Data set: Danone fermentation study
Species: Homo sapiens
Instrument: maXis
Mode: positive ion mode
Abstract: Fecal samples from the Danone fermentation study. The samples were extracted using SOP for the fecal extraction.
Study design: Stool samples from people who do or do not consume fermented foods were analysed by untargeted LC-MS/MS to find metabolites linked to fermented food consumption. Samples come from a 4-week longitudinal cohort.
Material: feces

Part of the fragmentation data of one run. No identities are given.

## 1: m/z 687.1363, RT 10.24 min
{"mz_array": [685.4354, 687.1367], "intensity_array": [21, 100]}

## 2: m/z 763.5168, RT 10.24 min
{"mz_array": [101.0708, 102.0736, 226.9468, 763.5192], "intensity_array": [100, 4, 10, 11]}

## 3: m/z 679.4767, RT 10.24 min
{"mz_array": [81.0317, 186.1214, 226.9490, 248.1631, 267.1773, 337.1028, 365.1348, 366.1366, 380.2460, 389.2475, 409.2612, 409.7635, 438.2885, 495.2719, 496.3279, 505.3376, 525.3505, 663.4506, 676.7907, 677.1172, 677.4031, 677.4456], "intensity_array": [21, 17, 31, 19, 25, 33, 100, 15, 18, 29, 29, 18, 25, 15, 17, 19, 21, 27, 54, 59, 64, 47]}

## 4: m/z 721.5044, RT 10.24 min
{"mz_array": [158.9618, 226.9536, 243.9437, 430.9121, 496.2755, 663.4590, 685.4381, 686.4298, 687.4733, 719.4880, 721.5050], "intensity_array": [6, 7, 5, 9, 5, 7, 100, 12, 5, 4, 22]}

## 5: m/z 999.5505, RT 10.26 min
{"mz_array": [337.1045, 338.1077, 685.4316, 686.4385], "intensity_array": [100, 17, 18, 5]}

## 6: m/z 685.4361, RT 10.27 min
{"mz_array": [685.1508, 685.4363, 685.8139], "intensity_array": [1, 100, 1]}

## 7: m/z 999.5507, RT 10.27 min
{"mz_array": [337.1045, 338.1069, 685.4362, 686.4385], "intensity_array": [100, 16, 19, 6]}

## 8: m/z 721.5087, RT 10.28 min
{"mz_array": [663.4536, 685.4380, 686.4367, 721.5101], "intensity_array": [5, 100, 10, 16]}

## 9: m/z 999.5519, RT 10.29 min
{"mz_array": [337.1051, 338.1088, 685.4344, 686.4398], "intensity_array": [100, 21, 21, 10]}

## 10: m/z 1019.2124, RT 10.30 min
{"mz_array": [226.9496, 355.2827, 621.4164, 685.4344, 737.5011, 795.5374, 994.6956, 995.1912, 1015.2130, 1015.7036, 1016.2369, 1016.7291, 1017.2312, 1017.4531, 1017.6848, 1019.2120], "intensity_array": [1, 1, 1, 1, 1, 1, 1, 1, 1, 1, 3, 3, 2, 1, 12, 100]}

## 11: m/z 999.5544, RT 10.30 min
{"mz_array": [337.1045, 338.1059, 685.4376, 686.4413], "intensity_array": [100, 16, 17, 7]}

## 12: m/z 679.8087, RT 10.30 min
{"mz_array": [117.0901, 247.8275, 337.1049, 365.1361, 380.2427, 389.2503, 390.2609, 409.2718, 438.2779, 439.2000, 447.2930, 467.2993, 495.2647, 496.2672, 496.3299, 505.3307, 525.3439, 551.3345, 663.4559, 676.7880, 677.4117, 677.4628], "intensity_array": [33, 26, 44, 100, 30, 38, 26, 40, 26, 37, 36, 40, 27, 23, 26, 30, 33, 26, 56, 27, 30, 24]}

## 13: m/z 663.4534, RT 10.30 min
{"mz_array": [107.9661, 158.9642, 216.9261, 218.9185, 226.9504, 251.0578, 294.9439, 311.3084, 326.8832, 327.0798, 362.9240, 383.1393, 430.9131, 439.2085, 495.2660, 496.2701, 551.3337, 552.3393, 607.3913, 632.1002, 661.4758, 663.4597], "intensity_array": [10, 42, 12, 11, 100, 11, 12, 16, 12, 49, 43, 24, 35, 26, 59, 29, 57, 15, 20, 14, 13, 83]}

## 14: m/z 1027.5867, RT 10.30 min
{"mz_array": [226.9497, 362.9280, 365.1346, 366.1378, 367.1444, 685.4406, 1025.6445], "intensity_array": [11, 5, 100, 18, 4, 10, 5]}

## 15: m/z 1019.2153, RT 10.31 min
{"mz_array": [226.9483, 355.2814, 430.9202, 679.4598, 687.1356, 737.5005, 795.5445, 853.5926, 911.6331, 994.6869, 995.1764, 1015.2055, 1015.7263, 1016.2354, 1016.6694, 1016.7417, 1017.2322, 1017.6868, 1019.2134], "intensity_array": [2, 1, 1, 1, 1, 1, 1, 1, 1, 1, 1, 1, 1, 2, 1, 3, 2, 11, 100]}

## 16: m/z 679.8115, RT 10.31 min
{"mz_array": [117.0914, 186.1253, 215.1445, 247.8307, 267.1774, 337.0970, 365.1387, 366.1375, 389.2536, 409.2686, 438.2899, 447.2957, 467.3080, 495.2655, 496.3331, 496.8328, 525.3553, 554.3728, 583.3929, 663.4536, 677.4117, 677.4710], "intensity_array": [34, 20, 23, 28, 23, 20, 100, 23, 23, 40, 35, 24, 31, 23, 24, 24, 24, 29, 23, 42, 62, 28]}

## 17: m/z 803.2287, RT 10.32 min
{"mz_array": [101.0826, 136.1138, 137.1144, 140.1421, 158.9641, 216.9194, 226.9502, 294.9349, 362.9305, 430.9136, 498.9066, 566.8910, 591.9777, 686.7993, 698.4526, 759.4879, 800.5583, 800.8857, 801.2398, 801.5076, 801.6390, 803.2255], "intensity_array": [4, 7, 5, 14, 19, 4, 33, 4, 13, 21, 13, 9, 4, 7, 4, 5, 5, 5, 5, 7, 5, 100]}

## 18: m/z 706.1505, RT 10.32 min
{"mz_array": [90.9779, 158.9624, 226.9515, 294.9380, 362.9258, 365.1320, 430.9127, 686.4495, 686.8056, 687.1403, 687.4763, 687.8079, 688.1459, 706.1470], "intensity_array": [4, 11, 32, 4, 5, 6, 15, 4, 91, 100, 54, 26, 5, 19]}

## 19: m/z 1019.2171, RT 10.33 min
{"mz_array": [226.9495, 430.9128, 563.3737, 621.4206, 994.6796, 1015.2115, 1015.7388, 1016.2295, 1016.7407, 1017.2348, 1017.5124, 1017.6824, 1019.2113], "intensity_array": [2, 1, 1, 1, 1, 1, 1, 2, 3, 2, 1, 9, 100]}

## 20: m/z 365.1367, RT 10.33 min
{"mz_array": [90.9771, 158.9634, 226.9526, 227.9541, 363.1451, 365.1360], "intensity_array": [18, 12, 22, 3, 1, 100]}

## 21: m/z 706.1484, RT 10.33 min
{"mz_array": [158.9638, 226.9512, 362.9236, 365.1326, 430.9131, 498.9011, 686.8047, 687.1408, 687.4774, 687.8112, 688.1385, 688.4896, 706.1499], "intensity_array": [7, 32, 9, 9, 16, 5, 85, 100, 61, 24, 7, 5, 28]}

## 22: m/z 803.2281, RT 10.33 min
{"mz_array": [90.9774, 136.1121, 158.9643, 190.9653, 226.9509, 229.1507, 362.9264, 430.9119, 431.9107, 439.2955, 498.9106, 634.8777, 677.4567, 686.8074, 698.4745, 724.7993, 741.8542, 800.5453, 801.4776, 801.5679, 801.6819, 803.2231], "intensity_array": [4, 6, 7, 3, 35, 4, 11, 9, 5, 3, 9, 3, 4, 8, 3, 3, 3, 3, 4, 4, 4, 100]}

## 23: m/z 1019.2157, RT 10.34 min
{"mz_array": [226.9495, 430.9103, 503.3152, 505.3285, 737.4940, 738.5057, 995.1801, 996.1750, 1015.7224, 1016.2274, 1016.7375, 1017.2342, 1017.5223, 1017.6840, 1019.2096], "intensity_array": [1, 1, 1, 1, 1, 1, 1, 1, 1, 2, 3, 1, 1, 8, 100]}

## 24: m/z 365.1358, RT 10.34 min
{"mz_array": [90.9769, 104.0892, 158.9640, 226.9505, 227.9560, 243.0952, 363.2442, 365.1356], "intensity_array": [25, 1, 15, 22, 2, 1, 3, 100]}

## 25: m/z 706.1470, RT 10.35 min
{"mz_array": [158.9636, 226.9505, 362.9242, 365.1377, 430.9096, 498.9046, 686.1299, 686.8033, 687.1370, 687.4722, 687.8052, 688.1333, 688.4738, 704.4799, 706.1483], "intensity_array": [7, 34, 17, 17, 27, 5, 5, 98, 100, 73, 17, 8, 5, 9, 39]}

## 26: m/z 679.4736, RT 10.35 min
{"mz_array": [117.0902, 215.1449, 226.9485, 244.1643, 247.8306, 267.1757, 273.1848, 325.2160, 337.1019, 338.1065, 365.1353, 380.2518, 380.7488, 409.2659, 438.2920, 467.3178, 467.8086, 496.3242, 496.8275, 525.3506, 663.4561, 677.4066], "intensity_array": [23, 15, 18, 23, 25, 29, 22, 15, 46, 17, 100, 25, 21, 23, 25, 21, 20, 36, 22, 16, 22, 52]}

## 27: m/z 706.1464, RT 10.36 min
{"mz_array": [158.9643, 226.9501, 362.9280, 365.1326, 430.9120, 498.9044, 686.1120, 686.8041, 687.1376, 687.4714, 687.8095, 688.1409, 704.1507, 704.4855, 706.1479], "intensity_array": [10, 35, 16, 15, 30, 6, 4, 96, 100, 56, 34, 14, 5, 9, 73]}

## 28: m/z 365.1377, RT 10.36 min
{"mz_array": [90.9765, 101.0701, 108.9837, 132.9866, 142.1238, 158.9198, 158.9618, 206.2215, 222.8079, 226.8948, 226.9502, 227.9505, 228.9536, 301.1622, 363.1745, 363.2391, 365.1358], "intensity_array": [12, 1, 1, 1, 1, 1, 10, 1, 1, 1, 15, 1, 1, 1, 1, 2, 100]}

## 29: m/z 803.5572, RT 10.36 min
{"mz_array": [90.9758, 136.1121, 158.9641, 197.1195, 216.9094, 226.9505, 228.9510, 362.9279, 430.9108, 498.9012, 566.8843, 687.1486, 706.1534, 779.7573, 783.5359, 785.5516, 800.5433, 801.0342, 801.5593, 801.6171, 801.6714, 803.5490], "intensity_array": [12, 6, 11, 9, 5, 64, 7, 15, 18, 19, 10, 8, 4, 4, 7, 5, 9, 8, 14, 8, 5, 100]}

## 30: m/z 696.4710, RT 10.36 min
{"mz_array": [87.0441, 90.9781, 157.1177, 186.1259, 216.9219, 226.9520, 270.3248, 318.3049, 336.9247, 362.9296, 420.8701, 486.3103, 557.8738, 680.4756, 680.9710, 681.2249, 692.4893, 693.4825, 694.4910, 694.7457, 694.9583, 696.4636], "intensity_array": [9, 7, 11, 11, 9, 56, 9, 7, 8, 10, 8, 8, 8, 15, 13, 8, 11, 10, 13, 17, 12, 100]}

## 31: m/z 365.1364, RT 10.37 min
{"mz_array": [90.9765, 158.9628, 159.9684, 226.9521, 318.2778, 363.2379, 365.1357], "intensity_array": [17, 13, 1, 16, 1, 1, 100]}

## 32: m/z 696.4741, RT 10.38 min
{"mz_array": [90.9773, 158.9645, 203.1336, 216.9238, 218.9205, 226.9483, 288.1025, 362.9244, 466.3099, 488.8806, 557.8676, 634.4310, 677.6927, 680.4619, 680.7245, 693.4513, 693.4862, 693.5855, 694.4835, 694.7858, 694.9733, 696.4702], "intensity_array": [8, 12, 8, 6, 6, 41, 6, 10, 8, 8, 6, 5, 6, 6, 6, 13, 8, 5, 11, 6, 8, 100]}

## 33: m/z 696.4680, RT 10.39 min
{"mz_array": [87.0451, 101.0700, 158.9653, 200.9500, 216.9229, 226.9520, 247.1583, 247.8290, 298.9890, 353.9094, 362.9264, 420.8794, 421.8877, 680.7224, 680.9873, 681.4626, 693.1204, 693.8149, 694.4954, 694.5726, 694.8223, 696.4719], "intensity_array": [7, 9, 5, 6, 9, 32, 8, 7, 5, 5, 12, 5, 5, 9, 6, 8, 7, 5, 6, 5, 10, 100]}

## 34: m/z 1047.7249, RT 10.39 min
{"mz_array": [90.9772, 158.9612, 226.9504, 227.9532, 240.1454, 265.9592, 294.9305, 316.2175, 333.9489, 362.9207, 984.8569, 1018.7104, 1019.2254, 1019.7072, 1023.6844, 1024.6941, 1044.2306, 1044.7360, 1045.2891, 1045.7130, 1045.7577, 1047.7183], "intensity_array": [6, 11, 34, 5, 4, 5, 5, 5, 5, 7, 5, 26, 26, 12, 8, 6, 7, 9, 5, 5, 10, 100]}

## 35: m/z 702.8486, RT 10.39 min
{"mz_array": [117.0942, 158.9633, 226.9510, 233.1795, 362.9242, 365.1353, 380.2366, 387.2369, 389.2514, 430.9167, 495.9120, 496.8480, 498.9042, 566.8846, 619.3986, 686.8082, 698.9462, 699.0059, 699.4631, 699.9634, 700.4713, 701.1390], "intensity_array": [7, 28, 100, 8, 13, 14, 5, 7, 9, 44, 5, 5, 25, 11, 7, 6, 8, 5, 21, 10, 8, 6]}

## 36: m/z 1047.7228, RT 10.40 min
{"mz_array": [87.0447, 158.9652, 226.9514, 362.9223, 430.9111, 498.8857, 692.8514, 741.9900, 867.3146, 925.5818, 1013.0159, 1018.2096, 1018.7155, 1019.2045, 1020.2331, 1023.7031, 1024.1958, 1024.6902, 1044.7334, 1045.2419, 1045.7589, 1047.7166], "intensity_array": [4, 10, 25, 5, 9, 3, 3, 2, 2, 3, 3, 3, 16, 13, 3, 5, 5, 3, 8, 4, 7, 100]}

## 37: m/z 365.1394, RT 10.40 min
{"mz_array": [90.9771, 91.9821, 113.0577, 116.0886, 158.9645, 159.9433, 161.0166, 163.0274, 163.0787, 226.9527, 243.1013, 249.1113, 298.9810, 325.0417, 346.1041, 362.1461, 363.1586, 363.2624, 365.1350], "intensity_array": [18, 1, 1, 1, 17, 1, 1, 1, 1, 10, 2, 1, 1, 1, 1, 1, 1, 2, 100]}

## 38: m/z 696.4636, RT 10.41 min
{"mz_array": [89.0594, 90.9776, 158.9644, 177.0178, 200.9536, 203.1261, 226.9492, 286.8604, 311.2914, 337.0972, 344.9083, 395.2578, 417.2552, 434.9561, 445.2905, 466.2968, 467.3077, 518.2726, 560.5229, 680.9692, 693.4763, 694.4803], "intensity_array": [18, 22, 17, 17, 18, 21, 100, 18, 20, 26, 26, 25, 26, 21, 18, 23, 20, 21, 22, 31, 40, 44]}

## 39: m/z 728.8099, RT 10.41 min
{"mz_array": [226.9509, 685.4355, 686.4422, 686.8074, 687.1317, 687.4517, 688.4529, 705.4762, 705.8086, 706.1492, 706.4872, 706.8167, 725.1520, 725.4925, 725.5959], "intensity_array": [8, 100, 45, 11, 7, 10, 4, 12, 11, 21, 27, 14, 9, 6, 4]}

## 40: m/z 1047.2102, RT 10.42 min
{"mz_array": [158.9625, 200.9511, 226.9517, 243.9417, 298.9725, 362.9283, 430.9135, 434.9002, 634.8768, 770.8482, 959.6537, 1018.1926, 1018.6890, 1019.2086, 1019.4142, 1019.6862, 1023.7018, 1024.2107, 1024.7042, 1044.7301, 1045.2568, 1047.2072], "intensity_array": [9, 4, 37, 4, 6, 9, 8, 3, 4, 4, 4, 6, 10, 10, 3, 4, 6, 6, 5, 4, 4, 100]}

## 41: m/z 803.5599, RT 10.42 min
{"mz_array": [90.9782, 136.1121, 158.9692, 226.9518, 362.9258, 430.7120, 430.9165, 458.3641, 498.8993, 499.9008, 502.9413, 634.8848, 678.4180, 783.5236, 784.5475, 800.0699, 800.5537, 801.2298, 801.3797, 801.5101, 801.5917, 803.5592], "intensity_array": [5, 3, 4, 44, 6, 3, 9, 3, 13, 3, 4, 3, 3, 3, 5, 3, 6, 4, 3, 4, 4, 100]}

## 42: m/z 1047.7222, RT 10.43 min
{"mz_array": [81.0310, 87.0427, 158.9633, 226.9506, 243.9472, 337.1017, 362.9281, 430.9120, 686.8182, 702.8610, 1000.7365, 1018.1675, 1018.7128, 1019.2209, 1023.7161, 1024.1995, 1044.2345, 1044.6766, 1045.2448, 1045.3065, 1046.1528, 1047.7194], "intensity_array": [4, 3, 4, 11, 2, 3, 5, 3, 3, 2, 2, 2, 2, 2, 3, 5, 3, 3, 5, 2, 2, 100]}

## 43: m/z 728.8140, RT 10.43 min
{"mz_array": [226.9502, 685.4362, 686.4421, 687.1499, 687.4436, 705.4656, 705.8052, 706.1503, 706.4838, 706.8212, 707.1632, 724.8114, 725.1447, 725.4838, 725.8098, 726.1691], "intensity_array": [8, 100, 48, 5, 17, 20, 22, 40, 33, 28, 17, 5, 5, 6, 6, 5]}

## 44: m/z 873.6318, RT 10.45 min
{"mz_array": [226.9517, 337.1066, 362.9261, 430.9171, 498.8991, 559.5179, 560.5207, 566.8922], "intensity_array": [8, 6, 4, 5, 4, 100, 32, 5]}

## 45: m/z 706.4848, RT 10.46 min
{"mz_array": [117.0921, 158.9621, 200.1200, 226.9505, 294.9440, 362.9259, 363.9184, 365.1359, 430.9129, 582.3869, 670.9695, 679.4585, 686.8057, 687.1403, 687.4651, 687.7957, 703.8196, 704.1550, 704.4799, 704.8359, 704.9675, 706.4861], "intensity_array": [1, 1, 1, 4, 1, 1, 1, 2, 4, 1, 1, 1, 3, 3, 2, 1, 1, 1, 3, 2, 1, 100]}

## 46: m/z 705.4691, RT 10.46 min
{"mz_array": [87.0428, 158.9653, 226.9503, 273.1801, 302.2063, 362.9254, 363.9276, 365.1375, 430.9159, 431.9193, 496.8451, 498.8966, 554.8709, 566.8947, 679.4710, 686.8083, 687.1377, 687.4758, 687.7971, 690.4770, 705.4716], "intensity_array": [5, 9, 28, 3, 3, 7, 4, 5, 16, 3, 3, 4, 3, 5, 3, 8, 8, 4, 3, 3, 100]}

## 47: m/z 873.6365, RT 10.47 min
{"mz_array": [226.9506, 337.1051, 362.9228, 559.5182, 560.5236, 561.5288, 566.8865], "intensity_array": [17, 6, 7, 100, 30, 8, 5]}

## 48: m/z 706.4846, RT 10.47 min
{"mz_array": [87.0429, 158.9645, 175.1334, 186.1257, 226.9501, 247.8302, 362.9192, 365.1336, 430.9149, 496.3343, 505.3388, 686.8075, 687.1336, 687.4664, 687.8058, 690.1272, 703.8149, 704.1481, 704.4874, 704.8350, 704.9832, 706.4855], "intensity_array": [1, 1, 1, 1, 4, 1, 1, 2, 2, 1, 1, 1, 4, 1, 1, 1, 1, 1, 2, 2, 1, 100]}

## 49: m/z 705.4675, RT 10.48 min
{"mz_array": [87.0423, 117.0904, 158.9656, 226.9522, 267.1726, 362.9256, 365.1330, 389.2458, 409.7641, 430.9112, 447.2890, 498.9012, 503.3194, 505.3335, 566.8851, 621.4205, 686.7978, 687.1397, 687.4615, 703.8268, 705.4699], "intensity_array": [3, 4, 10, 35, 4, 9, 5, 5, 4, 15, 4, 4, 3, 3, 4, 5, 7, 9, 4, 4, 100]}

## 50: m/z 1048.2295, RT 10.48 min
{"mz_array": [226.9514, 362.9240, 1018.6846, 1024.1917, 1045.1750, 1045.2749, 1045.7069, 1046.2548, 1046.5048, 1046.7052, 1048.2299], "intensity_array": [7, 4, 2, 2, 2, 2, 2, 3, 2, 46, 100]}

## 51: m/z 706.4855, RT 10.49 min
{"mz_array": [158.9627, 226.9510, 244.1626, 267.1749, 294.9405, 306.2059, 362.9280, 365.1377, 429.2814, 430.9146, 447.2902, 467.3125, 679.4645, 686.4464, 686.7978, 687.1394, 703.8194, 704.1583, 704.4930, 704.8378, 704.9670, 706.4850], "intensity_array": [1, 3, 1, 1, 1, 1, 1, 1, 1, 2, 1, 1, 1, 1, 1, 1, 1, 1, 2, 1, 1, 100]}

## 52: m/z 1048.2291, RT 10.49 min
{"mz_array": [226.9546, 1019.7178, 1024.2090, 1044.7279, 1045.2373, 1045.7601, 1046.7030, 1048.2314], "intensity_array": [2, 2, 4, 3, 2, 3, 35, 100]}

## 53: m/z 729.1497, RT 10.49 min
{"mz_array": [226.9534, 685.4354, 686.4454, 687.4448, 705.4601, 705.8008, 706.1512, 706.4871, 706.8223, 707.1495, 707.4949, 725.5040, 727.4722], "intensity_array": [7, 62, 29, 10, 20, 13, 100, 96, 66, 26, 17, 5, 26]}

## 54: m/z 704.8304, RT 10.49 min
{"mz_array": [81.0307, 87.0432, 158.9636, 226.9518, 233.1757, 294.9417, 305.8642, 362.9255, 365.1347, 366.1368, 389.2493, 430.9125, 447.2949, 498.9020, 566.8956, 679.4616, 686.8052, 687.1392, 704.8372], "intensity_array": [8, 17, 21, 100, 8, 10, 16, 27, 20, 11, 9, 34, 11, 13, 9, 8, 9, 9, 12]}

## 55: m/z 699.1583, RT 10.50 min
{"mz_array": [99.0827, 158.9602, 226.9521, 247.8363, 267.1754, 267.8443, 305.8730, 362.9227, 380.2526, 409.2621, 430.9151, 438.8015, 495.3235, 498.9019, 554.3632, 559.5163, 560.5302, 695.4805, 696.1349, 696.4689, 696.8085, 697.4730], "intensity_array": [12, 21, 100, 17, 17, 9, 11, 15, 11, 8, 41, 8, 8, 10, 9, 22, 8, 13, 28, 41, 36, 9]}

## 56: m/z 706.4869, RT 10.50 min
{"mz_array": [117.0908, 158.9634, 226.9519, 233.1747, 267.1802, 325.2199, 365.1327, 389.2506, 430.9163, 438.2949, 467.3033, 498.9001, 679.4603, 686.7980, 687.1370, 687.4694, 704.4777, 704.8328, 706.4860], "intensity_array": [1, 1, 2, 1, 1, 1, 1, 1, 1, 1, 1, 1, 1, 1, 1, 1, 1, 1, 100]}

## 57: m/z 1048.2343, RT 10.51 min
{"mz_array": [226.9501, 1018.7098, 1023.7022, 1024.2156, 1044.2374, 1044.7056, 1045.2523, 1045.7594, 1046.2610, 1046.5757, 1046.7076, 1048.2310], "intensity_array": [6, 2, 2, 2, 2, 2, 2, 3, 1, 1, 32, 100]}

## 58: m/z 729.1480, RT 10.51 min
{"mz_array": [226.9519, 685.4381, 686.4420, 687.4514, 705.4689, 705.8039, 706.1521, 706.4836, 706.8214, 707.1543, 707.4885, 725.8245, 727.4776], "intensity_array": [10, 53, 29, 7, 19, 18, 94, 100, 65, 27, 7, 8, 19]}

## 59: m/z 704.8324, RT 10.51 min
{"mz_array": [158.9649, 226.9512, 362.9288, 365.1379, 430.9148, 467.3037, 496.8356, 498.8940, 505.3416, 566.8754, 679.4573, 687.4724, 704.8314], "intensity_array": [23, 100, 12, 24, 68, 17, 11, 11, 14, 9, 12, 10, 23]}

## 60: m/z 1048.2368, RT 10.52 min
{"mz_array": [226.9515, 268.9599, 430.9247, 737.5107, 969.6724, 1044.2302, 1044.7253, 1045.2449, 1045.7485, 1046.2947, 1046.7052, 1048.2355], "intensity_array": [5, 1, 1, 1, 1, 1, 2, 4, 3, 1, 21, 100]}

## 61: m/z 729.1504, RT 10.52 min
{"mz_array": [685.4370, 686.4409, 687.4454, 705.4739, 705.8036, 706.1537, 706.4849, 706.8246, 707.1547, 707.4897, 725.4953, 725.8308, 727.4778], "intensity_array": [40, 28, 8, 15, 10, 100, 98, 63, 33, 13, 7, 7, 15]}

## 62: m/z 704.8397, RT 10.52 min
{"mz_array": [158.9655, 186.1241, 213.1095, 226.9512, 294.9417, 305.8718, 331.2065, 362.9250, 365.1332, 389.2504, 430.9131, 438.2885, 498.8947, 563.3829, 566.8917, 621.4161, 661.4598, 679.4625], "intensity_array": [54, 15, 13, 100, 13, 22, 16, 36, 16, 23, 94, 17, 21, 16, 18, 23, 20, 23]}

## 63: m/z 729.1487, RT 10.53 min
{"mz_array": [226.9529, 685.4341, 686.4427, 705.4776, 705.7937, 706.1494, 706.4854, 706.8200, 707.1539, 707.4898, 725.4880, 727.4822], "intensity_array": [5, 32, 17, 8, 7, 100, 96, 62, 34, 7, 7, 11]}
